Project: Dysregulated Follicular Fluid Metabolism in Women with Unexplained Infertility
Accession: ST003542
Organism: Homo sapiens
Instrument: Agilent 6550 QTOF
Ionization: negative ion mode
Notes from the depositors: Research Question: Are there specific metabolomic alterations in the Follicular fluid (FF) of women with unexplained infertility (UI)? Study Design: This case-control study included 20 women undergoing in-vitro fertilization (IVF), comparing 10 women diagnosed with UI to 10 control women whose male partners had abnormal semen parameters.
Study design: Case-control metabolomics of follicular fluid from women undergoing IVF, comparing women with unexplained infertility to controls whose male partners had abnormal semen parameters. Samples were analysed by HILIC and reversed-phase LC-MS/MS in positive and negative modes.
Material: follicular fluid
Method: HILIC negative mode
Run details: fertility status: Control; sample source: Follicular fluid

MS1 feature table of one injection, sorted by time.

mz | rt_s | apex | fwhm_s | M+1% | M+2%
435.3019 | 217 | 1.3e3 | 66 | - | -
221.8363 | 217 | 1.3e3 | 43 | - | -
136.8874 | 217 | 1.2e3 | 91 | - | -
400.1215 | 217 | 1.2e3 | 69 | - | -
665.0048 | 217 | 1.0e3 | 52 | - | -
291.0937 | 217 | 1.0e3 | 48 | - | -
116.9248 | 217 | 1.0e3 | 56 | - | -
479.2858 | 217 | 9.9e2 | 45 | - | -
561.4048 | 217 | 9.8e2 | 38 | - | -
125.8953 | 217 | 9.5e2 | 58 | - | -
329.0850 | 217 | 7.7e2 | 38 | - | -
461.3162 | 222 | 1.9e3 | 100 | - | -
601.5136 | 222 | 1.4e3 | 100 | - | -
219.8388 | 222 | 1.3e3 | 47 | - | -
507.3573 | 222 | 1.3e3 | 66 | - | -
309.1116 | 222 | 1.3e3 | 74 | - | -
485.3741 | 222 | 1.2e3 | 37 | - | -
543.2886 | 222 | 1.2e3 | 53 | - | -
346.0821 | 222 | 1.1e3 | 61 | - | -
257.8116 | 222 | 1.1e3 | 47 | - | -
418.1144 | 222 | 1.0e3 | 47 | - | -
573.2641 | 222 | 9.7e2 | 69 | - | -
600.5187 | 229 | 1.5e3 | 108 | - | -
643.2304 | 229 | 1.3e3 | 100 | - | -
359.0950 | 229 | 1.1e3 | 77 | - | -
115.9164 | 229 | 1.1e3 | 33 | - | -
487.1540 | 229 | 8.9e2 | 33 | - | -
655.0015 | 229 | 8.8e2 | 61 | - | -
207.0332 | 229 | 8.0e2 | 32 | - | -
511.3883 | 234 | 2.2e3 | 68 | - | -
571.3207 | 234 | 1.4e3 | 68 | - | -
337.1971 | 234 | 1.2e3 | 77 | - | -
524.4270 | 234 | 1.0e3 | 53 | - | -
479.3273 | 234 | 8.3e2 | 33 | - | -
242.0060 | 239 | 1.9e3 | 22 | - | -
314.0957 | 239 | 1.8e3 | 20 | - | -
226.0107 | 239 | 1.8e3 | 43 | - | -
896.5638 | 239 | 1.5e3 | 35 | - | -
309.0000 | 239 | 1.4e3 | 56 | - | -
193.8098 | 239 | 1.3e3 | 83 | - | -
305.0462 | 244 | 1.7e3 | 19 | - | -
797.4807 | 244 | 1.6e3 | 24 | - | -
149.9898 | 244 | 1.2e3 | 148 | - | -
242.9801 | 244 | 8.9e2 | 74 | - | -
116.9919 | 249 | 1.1e3 | 102 | - | -
733.0080 | 249 | 1.0e3 | 88 | - | -
687.0039 | 249 | 1.0e3 | 88 | - | -
844.6060 | 253 | 2.1e3 | 25 | - | -
769.6016 | 253 | 2.0e3 | 36 | - | -
783.0057 | 253 | 1.3e3 | 56 | - | -
903.5672 | 253 | 1.2e3 | 42 | - | -
761.0051 | 253 | 1.2e3 | 126 | - | -
637.0040 | 253 | 1.1e3 | 94 | - | -
785.0123 | 253 | 1.1e3 | 64 | - | -
857.0133 | 253 | 1.1e3 | 119 | - | -
773.0080 | 253 | 1.1e3 | 47 | - | -
731.0027 | 253 | 1.0e3 | 83 | - | -
878.0171 | 253 | 9.6e2 | 39 | - | -
715.5585 | 259 | 2.0e3 | 36 | - | -
807.5910 | 259 | 1.8e3 | 31 | - | -
771.6229 | 259 | 1.7e3 | 31 | - | -
999.0284 | 259 | 1.6e3 | 122 | - | -
861.0173 | 259 | 1.3e3 | 107 | - | -
927.0110 | 259 | 1.2e3 | 85 | - | -
657.0068 | 259 | 1.2e3 | 146 | - | -
709.0013 | 259 | 1.1e3 | 46 | - | -
757.0049 | 259 | 1.1e3 | 41 | - | -
663.0059 | 259 | 1.1e3 | 58 | - | -
745.0006 | 259 | 9.9e2 | 44 | - | -
786.0241 | 259 | 9.5e2 | 84 | - | -
768.5390 | 265 | 2.1e3 | 37 | - | -
803.5452 | 265 | 2.0e3 | 76 | - | -
678.1528 | 265 | 1.6e3 | 28 | - | -
993.0300 | 265 | 1.5e3 | 155 | - | -
959.0212 | 265 | 1.5e3 | 141 | - | -
891.0239 | 265 | 1.4e3 | 84 | - | -
747.0084 | 265 | 1.1e3 | 88 | - | -
858.0255 | 265 | 1.1e3 | 46 | - | -
738.0122 | 265 | 1.0e3 | 48 | - | -
643.0095 | 265 | 1.0e3 | 49 | - | -
962.0321 | 265 | 9.8e2 | 70 | - | -
904.0228 | 265 | 9.5e2 | 31 | - | -
601.0080 | 265 | 9.3e2 | 41 | - | -
840.0285 | 265 | 9.1e2 | 36 | - | -
804.5540 | 270 | 1.8e3 | 79 | - | -
680.1517 | 270 | 1.7e3 | 28 | - | -
828.5559 | 270 | 1.6e3 | 79 | - | -
628.2230 | 270 | 1.4e3 | 25 | - | -
853.0216 | 270 | 1.4e3 | 97 | - | -
755.0092 | 270 | 1.3e3 | 139 | - | -
855.0098 | 270 | 1.3e3 | 68 | - | -
830.0191 | 270 | 1.2e3 | 58 | - | -
823.0126 | 270 | 1.2e3 | 79 | - | -
741.0154 | 270 | 1.0e3 | 53 | - | -
649.0086 | 270 | 1.0e3 | 70 | - | -
998.0277 | 270 | 1.0e3 | 36 | - | -
619.0042 | 270 | 9.2e2 | 44 | - | -
588.9457 | 276 | 2.1e3 | 28 | - | -
634.2476 | 276 | 1.6e3 | 20 | - | -
688.1821 | 276 | 1.5e3 | 19 | - | -
826.5406 | 276 | 1.4e3 | 77 | 65 | -
956.0258 | 276 | 9.2e2 | 55 | - | -
537.3209 | 280 | 2.0e3 | 13 | - | -
630.2264 | 280 | 1.8e3 | 35 | - | -
623.3290 | 285 | 2.1e3 | 13 | - | -
552.3517 | 285 | 1.9e3 | 13 | - | -
793.0085 | 285 | 1.2e3 | 131 | - | -
649.0008 | 285 | 9.2e2 | 22 | - | -
985.0264 | 287 | 1.5e3 | 70 | - | -
773.0178 | 287 | 1.4e3 | 68 | - | -
112.0081 | 287 | 1.4e3 | 92 | - | -
702.0122 | 287 | 9.3e2 | 27 | - | -
813.0213 | 288 | 1.4e3 | 74 | 80 | -
883.0212 | 288 | 1.3e3 | 135 | - | -
721.0114 | 288 | 1.3e3 | 120 | - | -
887.0193 | 288 | 1.3e3 | 198 | - | -
889.0165 | 288 | 1.2e3 | 58 | - | -
741.0073 | 288 | 1.2e3 | 23 | - | -
728.0202 | 288 | 1.0e3 | 46 | - | -
613.0080 | 288 | 9.8e2 | 17 | - | -
700.0156 | 288 | 8.9e2 | 48 | - | -
538.9519 | 293 | 1.7e3 | 16 | - | -
733.0174 | 293 | 1.6e3 | 58 | - | -
903.0228 | 293 | 1.5e3 | 137 | - | -
997.0271 | 293 | 1.5e3 | 98 | - | -
937.0260 | 293 | 1.5e3 | 196 | 71 | -
871.0210 | 293 | 1.5e3 | 132 | - | -
987.0260 | 293 | 1.4e3 | 189 | 69 | 101
847.0144 | 293 | 1.4e3 | 85 | - | -
877.0229 | 293 | 1.4e3 | 135 | 81 | -
941.0238 | 293 | 1.4e3 | 187 | 85 | 110
949.0253 | 293 | 1.4e3 | 86 | 82 | -
677.0097 | 293 | 1.3e3 | 77 | - | -
707.0070 | 293 | 1.3e3 | 113 | - | -
723.0050 | 293 | 1.2e3 | 59 | - | -
826.0215 | 293 | 1.1e3 | 107 | - | -
880.0190 | 293 | 1.1e3 | 21 | - | -
661.0068 | 293 | 1.1e3 | 48 | - | -
609.0073 | 293 | 1.0e3 | 38 | - | -
948.0310 | 293 | 9.8e2 | 71 | - | -
978.0337 | 293 | 9.2e2 | 60 | - | -
373.8945 | 296 | 1.9e3 | 42 | - | -
931.0255 | 296 | 1.6e3 | 35 | 70 | 96
945.0236 | 296 | 1.5e3 | 204 | - | -
835.0167 | 296 | 1.4e3 | 154 | - | -
717.0097 | 296 | 1.4e3 | 174 | - | -
957.0283 | 296 | 1.4e3 | 99 | - | -
727.0071 | 296 | 1.4e3 | 152 | - | -
837.0197 | 296 | 1.4e3 | 146 | - | -
801.0203 | 296 | 1.3e3 | 64 | - | -
509.3730 | 296 | 1.2e3 | 24 | - | -
685.0082 | 296 | 1.2e3 | 21 | - | -
864.0180 | 296 | 1.2e3 | 60 | - | -
687.0140 | 296 | 1.2e3 | 60 | - | -
689.0092 | 296 | 1.2e3 | 48 | - | -
439.3328 | 296 | 1.1e3 | 15 | - | -
980.0282 | 296 | 1.1e3 | 57 | - | -
669.0052 | 296 | 1.1e3 | 23 | - | -
916.0270 | 296 | 1.0e3 | 36 | - | -
964.0301 | 296 | 1.0e3 | 48 | - | -
996.0274 | 296 | 1.0e3 | 68 | - | -
768.0196 | 296 | 9.9e2 | 23 | - | -
299.9449 | 296 | 9.6e2 | 21 | - | -
603.0077 | 296 | 9.2e2 | 22 | - | -
690.0109 | 296 | 8.7e2 | 23 | - | -
881.0124 | 297 | 1.6e3 | 186 | - | -
967.0303 | 297 | 1.6e3 | 77 | 61 | -
911.0221 | 297 | 1.6e3 | 111 | 66 | 100
839.0115 | 297 | 1.5e3 | 152 | - | -
855.0209 | 297 | 1.5e3 | 62 | 77 | 90
753.0184 | 297 | 1.4e3 | 77 | 67 | -
777.0144 | 297 | 1.4e3 | 152 | - | -
765.0156 | 297 | 1.4e3 | 42 | - | -
540.4227 | 297 | 1.4e3 | 6 | - | -
921.0266 | 297 | 1.3e3 | 64 | 68 | -
873.0248 | 297 | 1.3e3 | 83 | 85 | 98
905.0182 | 297 | 1.3e3 | 98 | 77 | -
691.0115 | 297 | 1.3e3 | 114 | - | -
841.0228 | 297 | 1.3e3 | 81 | - | -
729.0190 | 297 | 1.3e3 | 45 | - | -
337.9182 | 297 | 1.3e3 | 18 | - | -
711.0095 | 297 | 1.2e3 | 55 | - | -
739.0112 | 297 | 1.2e3 | 41 | - | -
789.0109 | 297 | 1.2e3 | 142 | - | -
779.0101 | 297 | 1.2e3 | 160 | - | -
802.0227 | 297 | 1.1e3 | 45 | - | -
882.0268 | 297 | 1.1e3 | 114 | - | -
972.0323 | 297 | 1.0e3 | 84 | - | -
956.0382 | 297 | 1.0e3 | 33 | - | -
930.0233 | 297 | 1.0e3 | 63 | - | -
918.0243 | 297 | 1.0e3 | 53 | - | -
202.9847 | 297 | 1.0e3 | 14 | - | -
866.0264 | 297 | 9.5e2 | 102 | - | -
722.0184 | 297 | 9.4e2 | 60 | - | -
970.0239 | 297 | 9.3e2 | 20 | - | -
746.0125 | 297 | 9.3e2 | 23 | - | -
688.0108 | 297 | 9.0e2 | 18 | - | -
335.9214 | 299 | 1.7e3 | 42 | - | -
869.0149 | 299 | 1.6e3 | 184 | - | -
899.0300 | 299 | 1.6e3 | 45 | 68 | -
